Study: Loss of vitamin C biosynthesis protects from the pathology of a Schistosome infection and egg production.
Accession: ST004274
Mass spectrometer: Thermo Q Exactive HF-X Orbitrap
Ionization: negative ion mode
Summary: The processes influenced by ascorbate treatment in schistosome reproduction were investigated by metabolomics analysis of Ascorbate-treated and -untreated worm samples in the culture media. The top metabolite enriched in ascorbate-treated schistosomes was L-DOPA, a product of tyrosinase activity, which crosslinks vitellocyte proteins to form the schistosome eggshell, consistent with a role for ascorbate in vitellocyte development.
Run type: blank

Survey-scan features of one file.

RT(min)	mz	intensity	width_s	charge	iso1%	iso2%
9.75	163.051	5.0e4	29	-	-	-
9.76	124.042	6.9e4	38	-	-	-
9.78	165.015	4.3e5	17	-	-	-
9.78	93.035	2.2e5	51	-	-	-
9.78	124.004	6.0e4	24	-	-	-
9.80	77.040	1.3e5	9	-	-	-
9.80	174.828	6.7e4	25	-	-	-
9.80	456.857	5.9e4	12	-	-	-
9.80	102.028	5.6e4	30	-	-	-
9.84	119.036	3.1e5	13	-	-	-
9.84	182.997	8.8e4	15	-	-	-
9.84	152.986	6.0e4	8	-	-	-
9.84	199.098	5.7e4	52	-	-	-
9.84	292.958	5.7e4	25	-	-	-
9.84	256.233	5.3e4	15	-	-	-
9.86	99.009	1.8e5	38	-	-	-
9.86	239.140	6.0e4	39	-	-	-
9.86	178.934	5.1e4	13	-	-	-
9.86	441.224	5.1e4	82	-	-	-
9.88	88.004	2.0e5	233	-	-	-
9.88	255.242	1.0e5	6	-	-	-
9.88	124.004	6.1e4	28	-	-	-
9.90	168.836	1.5e5	44	-	-	-
9.90	139.015	6.0e4	22	-	-	-
9.90	172.832	5.6e4	27	-	-	-
9.90	158.082	4.9e4	7	-	-	-
9.94	233.979	8.4e4	15	-	-	-
9.94	352.105	6.6e4	21	-	-	-
9.94	90.010	6.6e4	23	-	-	-
9.94	440.883	6.0e4	32	-	-	-
9.94	117.929	5.2e4	29	-	-	-
9.94	192.103	5.2e4	10	-	-	-
9.94	141.013	5.1e4	51	-	-	-
9.96	119.032	9.0e4	36	-	-	-
9.96	116.940	7.1e4	9	-	-	-
9.96	360.990	5.7e4	22	-	-	-
9.96	426.961	5.4e4	36	-	-	-
9.98	156.991	1.7e6	15	-	-	-
9.98	100.986	2.2e5	279	-	-	-
9.98	283.261	2.0e5	8	-	-	-
9.98	77.040	1.1e5	6	-	-	-
10.00	344.958	1.4e5	64	-	-	-
10.00	328.985	1.1e5	32	-	-	-
10.00	375.116	9.9e4	14	-	-	-
10.00	418.902	7.9e4	13	-	-	-
10.00	283.274	7.1e4	9	-	-	-
10.00	302.890	6.3e4	44	-	-	-
10.02	228.205	7.5e4	44	-	-	-
10.02	121.033	7.0e4	13	-	-	-
10.02	248.058	6.6e4	36	-	-	-
10.02	339.928	6.1e4	25	-	-	-
10.04	262.955	2.3e5	123	-	-	-
10.04	137.996	1.1e5	6	-	-	-
10.04	283.257	1.0e5	25	-	-	-
10.04	260.976	6.3e4	19	-	-	-
10.04	184.938	6.1e4	27	-	-	-
10.04	99.045	6.1e4	74	-	-	-
10.04	538.860	5.8e4	16	-	-	-
10.04	259.921	4.9e4	30	-	-	-
10.05	158.009	6.2e4	19	-	-	-
10.07	114.936	1.8e5	38	-	-	-
10.07	172.830	1.7e5	13	-	-	-
10.07	144.975	1.3e5	82	-	-	-
10.07	154.087	5.8e4	24	-	-	-
10.07	298.886	5.4e4	36	-	-	-
10.07	203.056	5.1e4	22	-	-	-
10.09	135.971	1.4e6	31	-	-	-
10.09	165.059	5.7e5	30	1	7	-
10.09	237.125	9.2e4	66	-	-	-
10.11	200.986	6.4e4	17	-	-	-
10.11	370.881	5.4e4	61	-	-	-
10.11	210.972	5.2e4	12	-	-	-
10.11	197.958	4.9e4	7	-	-	-
10.13	305.023	5.2e4	34	-	-	-
10.15	96.960	1.2e6	5	-	-	-
10.15	77.040	1.2e5	8	-	-	-
10.15	286.974	7.2e4	36	-	-	-
10.15	165.040	6.0e4	50	-	-	-
10.15	141.092	5.4e4	53	-	-	-
10.17	300.883	6.1e4	19	-	-	-
10.17	90.971	5.4e4	35	-	-	-
10.17	123.009	5.3e4	17	-	-	-
10.19	101.061	1.6e6	5	-	-	-
10.19	156.991	1.6e6	8	-	-	-
10.21	94.994	7.3e4	23	-	-	-
10.21	174.829	6.8e4	15	-	-	-
10.23	165.024	3.5e5	12	-	-	-
10.23	155.005	1.9e5	10	-	-	-
10.23	165.027	1.0e5	13	-	-	-
10.23	179.056	6.6e4	82	-	-	-
10.25	283.257	8.8e4	19	-	-	-
10.25	198.992	7.0e4	20	-	-	-
10.25	283.192	6.9e4	29	-	-	-
10.25	236.992	6.2e4	19	-	-	-
10.27	154.062	4.6e5	68	1	8	-
10.27	165.015	3.1e5	15	-	-	-
10.27	388.892	7.5e4	25	-	-	-
10.27	141.019	6.7e4	9	-	-	-
10.27	272.895	6.0e4	13	-	-	-
10.29	73.029	3.5e5	45	-	-	-
10.29	99.009	1.6e5	27	-	-	-
10.29	174.041	1.5e5	17	-	-	-
10.29	350.861	9.4e4	34	-	-	-
10.29	77.040	8.9e4	12	-	-	-
10.29	109.942	6.8e4	17	-	-	-
10.29	242.176	6.2e4	9	-	-	-
10.31	156.991	1.7e6	15	-	-	-
10.31	311.169	3.0e5	42	-	-	-
10.31	139.007	1.8e5	39	-	-	-
10.31	119.060	1.5e5	42	-	-	-
10.31	87.047	5.7e4	21	-	-	-
10.31	146.046	5.6e4	15	-	-	-
10.32	136.048	5.9e4	50	-	-	-
10.32	165.067	5.4e4	24	-	-	-
10.32	243.062	5.3e4	7	-	-	-
10.34	119.038	8.5e4	6	-	-	-
10.34	283.354	7.3e4	28	-	-	-
10.34	166.015	5.1e4	17	-	-	-
10.34	164.012	5.1e4	17	-	-	-
10.36	225.392	9.6e4	34	-	-	-
10.36	154.960	5.4e4	36	-	-	-
10.36	408.899	4.9e4	5	-	-	-
10.38	255.241	1.2e5	20	-	-	-
10.38	222.028	5.2e4	27	-	-	-
10.40	158.009	3.4e5	8	-	-	-
10.40	210.972	3.0e5	13	-	-	-
10.40	440.132	1.5e5	15	-	-	-
10.40	210.901	7.0e4	10	-	-	-
10.40	209.976	6.8e4	16	-	-	-
10.40	132.995	6.3e4	13	-	-	-
10.40	113.036	6.3e4	5	-	-	-
10.40	141.013	6.0e4	30	-	-	-
10.40	343.995	5.9e4	24	-	-	-
10.42	275.089	1.1e6	8	1	9	-
10.42	88.988	1.1e6	10	-	-	-
10.42	288.950	6.9e5	13	-	-	-
10.42	287.953	1.6e5	12	-	-	-
10.42	366.927	1.4e5	7	-	-	-
10.42	270.939	1.2e5	10	-	-	-
10.42	168.050	6.9e4	47	-	-	-
10.42	139.938	6.4e4	89	-	-	-
10.42	312.172	6.3e4	44	-	-	-
10.44	135.945	9.4e5	81	-	-	-
10.44	165.058	4.1e5	13	-	-	-
10.44	99.009	1.7e5	23	-	-	-
10.44	339.200	1.2e5	46	1	27	-
10.44	289.950	8.9e4	9	-	-	-
10.44	337.898	7.3e4	31	-	-	-
10.44	396.865	5.7e4	27	-	-	-
10.44	290.947	5.7e4	8	-	-	-
10.46	165.015	3.8e5	19	-	-	-
10.46	168.981	3.8e5	10	-	-	-
10.46	291.083	2.4e5	10	-	-	-
10.46	260.873	2.1e5	10	-	-	-
10.46	294.994	7.5e4	13	-	-	-
10.46	374.824	6.6e4	14	-	-	-
10.46	210.008	6.2e4	15	-	-	-
10.48	135.971	1.6e6	15	-	-	-
10.48	270.925	1.1e6	8	-	-	-
10.48	137.940	3.8e5	285	-	-	-
10.48	97.959	3.7e5	7	-	-	-
10.48	254.911	3.1e5	7	-	-	-
10.48	348.903	2.8e5	8	-	-	-
10.48	79.957	2.5e5	9	-	-	-
10.48	194.931	1.8e5	5	-	-	-
10.48	194.937	1.4e5	8	-	-	-
10.48	225.390	1.3e5	19	-	-	-
10.48	292.821	1.3e5	9	-	-	-
10.48	218.905	1.0e5	6	-	-	-
10.48	265.148	9.1e4	32	-	-	-
10.48	434.753	8.8e4	7	-	-	-
10.48	312.894	8.7e4	13	-	-	-
10.48	180.981	7.5e4	21	-	-	-
10.48	125.035	5.5e4	24	-	-	-
10.50	216.909	1.2e6	7	-	-	-
10.50	196.923	7.3e5	5	-	-	-
10.50	232.883	3.6e5	7	-	-	-
10.50	218.944	3.4e5	7	-	-	-
10.50	253.914	3.2e5	7	1	16	-
10.50	178.963	2.7e5	10	-	-	-
10.50	276.847	2.6e5	10	-	-	-
10.50	389.051	2.5e5	6	-	-	-
10.50	330.892	2.4e5	7	1	26	-
10.50	196.885	2.1e5	5	-	-	-
10.50	216.919	1.9e5	20	-	-	-
10.50	175.937	1.8e5	6	-	-	-
10.50	238.891	1.8e5	8	-	-	-
10.50	176.917	1.7e5	5	-	-	-
10.50	200.986	1.6e5	10	-	-	-
10.50	336.859	1.5e5	7	-	-	-
10.50	254.865	1.5e5	8	-	-	-
10.50	271.925	1.4e5	7	-	-	-
10.50	272.922	1.4e5	8	-	-	-
10.50	134.916	1.3e5	8	-	-	-
10.50	374.815	9.5e4	5	-	-	-
10.50	418.779	8.4e4	7	-	-	-
10.50	217.948	8.1e4	7	-	-	-
10.50	308.048	6.9e4	9	-	-	-
10.50	430.864	5.9e4	20	-	-	-
10.50	300.492	5.3e4	157	-	-	-
